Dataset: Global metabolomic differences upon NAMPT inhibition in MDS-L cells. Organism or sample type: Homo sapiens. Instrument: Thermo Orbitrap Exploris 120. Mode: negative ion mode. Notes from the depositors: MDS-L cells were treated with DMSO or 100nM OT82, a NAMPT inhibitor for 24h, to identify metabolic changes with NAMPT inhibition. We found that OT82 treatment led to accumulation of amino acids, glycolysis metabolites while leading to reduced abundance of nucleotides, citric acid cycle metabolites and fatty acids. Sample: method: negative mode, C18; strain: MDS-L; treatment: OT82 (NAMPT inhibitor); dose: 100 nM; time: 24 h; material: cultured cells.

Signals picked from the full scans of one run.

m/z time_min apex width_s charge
716.523 2.37 4.7e4 1 -
214.833 2.37 5.3e4 1 -
99.045 2.37 4.9e4 5 -
317.161 2.37 4.1e4 4 -
134.047 2.37 3.6e4 2 -
283.228 2.38 8.2e4 6 -
663.029 2.38 7.8e4 1 -
227.015 2.38 5.5e4 22 -
289.093 2.38 4.2e4 2 -
128.933 2.38 3.7e4 4 -
299.114 2.38 3.5e4 4 -
819.518 2.38 1.8e5 3 1
126.936 2.38 6.8e4 19 -
645.993 2.39 2.2e5 1 -
673.012 2.39 1.2e5 1 -
295.228 2.39 7.9e4 7 -
517.393 2.39 6.1e4 2 -
510.263 2.39 6.0e4 6 -
679.024 2.39 6.0e4 2 -
417.211 2.39 4.5e4 9 -
501.434 2.39 3.9e4 2 -
311.296 2.39 3.7e4 2 -
774.544 2.39 3.5e4 4 -
776.557 2.39 3.4e4 3 -
148.907 2.39 3.1e4 3 -
121.944 2.39 3.0e4 3 -
392.292 2.39 2.7e4 3 -
670.038 2.39 1.9e5 1 -
201.077 2.39 1.1e5 21 -
159.942 2.39 6.7e4 3 -
241.996 2.39 6.0e4 5 -
180.957 2.39 5.7e4 15 -
329.160 2.39 4.1e4 1 -
819.496 2.39 3.2e4 3 -
565.348 2.40 1.2e5 4 -
206.960 2.40 5.3e4 2 -
427.190 2.40 3.7e4 2 -
647.306 2.40 3.0e4 3 -
311.259 2.40 6.2e4 2 -
132.900 2.40 5.8e4 14 -
780.519 2.40 4.2e4 6 -
171.030 2.40 3.8e4 10 -
468.234 2.40 3.3e4 2 -
671.297 2.40 3.2e4 2 -
271.082 2.41 4.7e4 3 -
269.103 2.41 4.0e4 3 -
564.344 2.41 3.7e5 4 -
415.252 2.41 9.3e4 2 -
377.300 2.41 8.5e4 3 -
315.145 2.41 5.4e4 9 -
126.905 2.41 4.7e4 6 -
671.350 2.41 4.3e4 3 -
845.534 2.41 4.2e4 2 -
128.942 2.41 4.1e4 4 -
369.267 2.41 3.6e4 3 -
406.308 2.41 3.4e4 1 -
160.869 2.41 2.7e4 2 -
211.170 2.42 3.5e5 2 1
250.145 2.42 3.1e5 2 -
241.072 2.42 9.9e4 6 -
71.014 2.42 5.7e4 4 -
517.375 2.42 5.7e4 1 -
445.248 2.42 5.5e4 6 -
234.150 2.42 4.7e4 2 -
269.249 2.42 4.0e4 4 -
541.466 2.42 1.2e5 2 -
143.035 2.42 6.6e4 2 -
712.486 2.42 6.3e4 2 -
227.129 2.42 6.0e4 5 -
596.348 2.42 4.1e4 2 -
248.973 2.42 3.3e4 3 -
171.066 2.42 6.2e4 7 -
544.485 2.42 4.6e4 3 -
143.108 2.42 4.3e4 3 -
112.923 2.42 4.2e4 3 -
595.370 2.42 3.3e4 3 -
293.174 2.42 3.1e4 3 -
444.262 2.42 2.7e4 2 -
617.063 2.43 5.0e4 2 -
207.012 2.43 4.7e4 17 -
716.523 2.43 3.5e4 2 -
257.067 2.43 3.0e4 3 -
83.025 2.43 1.8e5 1 -
85.030 2.43 7.0e4 15 -
137.892 2.43 5.7e4 4 -
185.045 2.43 4.9e4 5 -
84.009 2.43 4.7e4 6 -
285.134 2.43 3.7e4 2 -
117.020 2.43 3.2e4 5 -
113.061 2.43 3.1e4 2 -
194.906 2.43 3.1e4 2 -
213.186 2.44 3.9e5 3 1
275.114 2.44 4.4e4 2 -
315.254 2.44 4.3e4 3 -
845.637 2.44 3.7e4 3 -
113.024 2.44 3.4e4 4 -
538.387 2.44 3.1e4 3 -
545.264 2.44 3.0e4 2 -
580.339 2.44 2.9e5 2 1
369.259 2.44 6.8e4 13 -
203.056 2.44 6.7e4 8 -
491.191 2.44 5.8e4 3 -
113.989 2.44 5.1e4 21 -
311.981 2.44 4.1e4 7 -
285.207 2.44 3.9e4 3 -
136.991 2.44 3.8e4 3 -
249.153 2.44 3.6e4 5 -
227.074 2.44 3.6e4 4 -
68.002 2.44 3.5e4 4 -
143.021 2.44 3.3e4 7 -
614.358 2.45 3.3e5 6 -
505.375 2.45 3.1e5 2 1
281.173 2.45 2.0e5 2 -
607.443 2.45 2.0e5 1 1
127.897 2.45 1.7e5 23 -
543.481 2.45 1.5e5 2 -
673.563 2.45 1.4e5 1 -
146.908 2.45 5.4e4 12 -
239.060 2.45 5.3e4 7 -
169.051 2.45 5.0e4 7 -
687.578 2.45 4.4e4 3 -
597.368 2.45 4.1e4 9 -
171.832 2.45 3.5e4 3 -
533.352 2.45 3.7e5 42 -
525.201 2.45 3.4e5 22 -
361.187 2.45 3.1e5 1 -
301.166 2.45 2.9e5 1 -
585.528 2.45 1.7e5 13 1
259.119 2.45 1.7e5 3 -
337.143 2.45 1.3e5 1 -
267.144 2.45 9.5e4 16 -
229.072 2.45 8.4e4 6 -
307.159 2.45 7.9e4 5 -
579.357 2.45 7.8e4 4 -
590.267 2.45 7.7e4 2 -
217.854 2.45 7.7e4 5 -
704.569 2.45 7.7e4 2 -
425.327 2.45 7.4e4 2 -
489.269 2.45 6.3e4 5 -
330.292 2.45 5.5e4 6 -
381.260 2.45 5.4e4 4 -
472.266 2.45 5.3e4 3 -
393.312 2.45 5.1e4 6 -
503.209 2.45 4.6e4 2 -
515.235 2.45 4.1e4 3 -
762.585 2.45 4.1e4 2 -
442.266 2.45 4.1e4 3 -
242.176 2.45 3.9e4 3 -
616.356 2.45 3.9e4 6 -
264.161 2.45 3.8e4 2 -
189.077 2.45 3.7e4 2 -
211.134 2.46 5.9e4 4 -
347.171 2.46 5.7e4 3 -
368.193 2.46 4.0e4 3 -
115.076 2.46 2.8e4 1 -
159.030 2.46 7.0e4 5 -
115.004 2.46 4.2e4 11 -
141.924 2.46 3.7e4 5 -
138.020 2.46 3.6e4 2 -
779.517 2.46 6.1e4 20 -
679.547 2.46 5.7e4 8 -
168.034 2.46 3.6e4 6 -
194.906 2.46 2.8e4 1 -
665.316 2.46 2.7e4 3 -
447.064 2.47 1.9e5 1 1
241.996 2.47 5.1e4 6 -
75.009 2.47 4.4e4 12 -
654.462 2.47 3.9e4 2 -
671.296 2.47 3.2e4 1 -
160.943 2.47 5.7e4 3 -
352.202 2.47 5.4e4 2 -
297.280 2.47 5.1e4 5 -
479.356 2.47 4.7e4 4 -
185.045 2.47 3.9e4 5 -
134.047 2.47 3.9e4 3 -
95.952 2.47 3.6e4 3 -
775.548 2.47 3.1e4 4 -
83.050 2.47 3.0e4 1 -
540.328 2.47 2.9e4 3 -
320.190 2.48 4.2e4 33 -
249.985 2.48 2.8e4 3 -
118.016 2.48 9.8e4 49 -
199.061 2.48 7.6e4 17 -
299.150 2.49 5.1e4 4 -
173.118 2.49 4.5e4 4 -
94.925 2.49 3.9e4 8 -
678.451 2.49 3.1e4 2 -
101.061 2.49 3.1e4 3 -
185.155 2.49 2.9e4 3 -
515.235 2.49 2.8e4 2 -
369.301 2.49 1.2e5 2 -
257.139 2.49 5.7e4 8 -
288.778 2.49 4.0e4 3 -
279.164 2.49 3.4e4 2 -
299.202 2.50 2.7e5 1 -
629.497 2.50 1.4e5 1 1
344.170 2.50 5.2e4 4 -
315.109 2.50 4.1e4 7 -
577.433 2.50 3.9e4 2 -
187.061 2.50 1.5e5 35 -
